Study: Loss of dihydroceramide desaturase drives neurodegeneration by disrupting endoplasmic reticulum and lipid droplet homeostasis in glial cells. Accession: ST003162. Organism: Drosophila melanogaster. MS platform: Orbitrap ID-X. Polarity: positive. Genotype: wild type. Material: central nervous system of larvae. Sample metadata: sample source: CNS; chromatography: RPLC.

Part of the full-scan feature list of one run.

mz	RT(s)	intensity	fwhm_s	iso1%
563.755	79	6.0e4	2	-
565.005	79	6.0e4	3	-
846.439	79	5.9e4	2	-
391.780	79	5.9e4	5	59
866.425	79	5.9e4	2	-
319.949	79	5.9e4	3	-
436.688	79	5.9e4	2	-
716.575	79	5.8e4	2	-
746.513	79	5.8e4	2	-
442.816	79	5.8e4	3	-
576.679	79	5.5e4	2	-
714.578	79	5.5e4	2	-
589.778	79	5.4e4	2	-
252.946	79	5.2e4	4	-
658.893	79	5.2e4	2	-
694.546	79	5.2e4	2	-
284.841	79	5.2e4	3	-
636.587	79	5.1e4	2	-
318.773	79	5.0e4	2	-
285.996	79	5.0e4	3	-
227.139	79	4.9e4	2	-
402.756	79	4.9e4	2	-
868.422	79	4.7e4	2	-
518.720	79	4.7e4	2	-
682.919	79	4.7e4	2	-
864.427	79	4.6e4	2	-
483.020	79	4.6e4	2	-
840.449	79	4.6e4	2	-
430.697	79	3.2e5	2	-
432.694	79	3.1e5	2	-
282.844	79	3.1e5	3	-
254.824	79	2.5e5	3	-
490.652	79	2.1e5	2	-
224.886	79	2.1e5	4	-
488.655	79	2.1e5	2	-
264.899	79	1.9e5	4	-
241.155	79	1.8e5	5	-
374.735	79	1.7e5	2	-
316.776	79	1.7e5	2	-
630.596	79	1.7e5	2	-
258.818	79	1.6e5	3	-
434.691	79	1.6e5	2	-
492.649	79	1.5e5	2	-
540.702	79	1.4e5	3	-
606.569	79	1.2e5	2	-
413.906	79	1.1e5	3	-
329.923	79	1.1e5	3	-
608.567	79	1.1e5	2	-
370.741	79	1.1e5	2	-
782.442	79	1.1e5	2	-
546.614	79	1.0e5	2	-
780.445	79	1.0e5	2	-
550.608	79	9.7e4	2	-
604.572	79	9.4e4	2	-
447.838	79	8.6e4	3	-
784.439	79	8.4e4	2	-
257.949	79	8.0e4	3	-
471.864	79	8.0e4	3	-
445.841	79	7.9e4	2	-
376.732	79	7.6e4	2	-
431.996	79	7.4e4	4	-
505.796	79	6.8e4	2	-
330.227	79	6.3e4	4	-
387.882	79	5.9e4	2	-
531.820	79	5.8e4	2	-
389.879	79	5.8e4	3	-
449.835	79	5.7e4	3	-
529.823	79	5.6e4	3	-
622.963	79	5.6e4	3	-
391.924	79	5.3e4	3	-
542.975	79	4.8e4	3	-
507.794	79	4.7e4	2	-
473.861	79	4.4e4	2	-
360.238	80	1.8e5	5	-
440.725	80	1.6e5	3	-
324.808	80	1.4e5	3	-
264.852	80	1.3e5	3	-
498.684	80	1.3e5	2	-
384.764	80	1.2e5	3	-
380.770	80	1.1e5	3	-
500.681	80	9.7e4	2	-
438.728	80	8.3e4	2	-
322.858	80	8.0e4	3	-
478.702	80	7.9e4	3	-
502.678	80	7.2e4	2	-
326.805	80	7.2e4	3	-
616.598	80	6.9e4	2	-
444.719	80	6.7e4	2	-
331.921	80	6.6e4	3	-
390.249	80	6.0e4	3	-
624.630	80	5.9e4	2	-
560.637	80	5.8e4	2	-
582.666	80	5.7e4	2	-
642.622	80	5.6e4	2	-
380.816	80	5.3e4	3	-
496.687	80	5.3e4	2	-
306.823	80	5.2e4	2	-
310.905	80	5.1e4	4	-
418.746	80	5.0e4	2	-
339.978	80	4.7e4	5	-
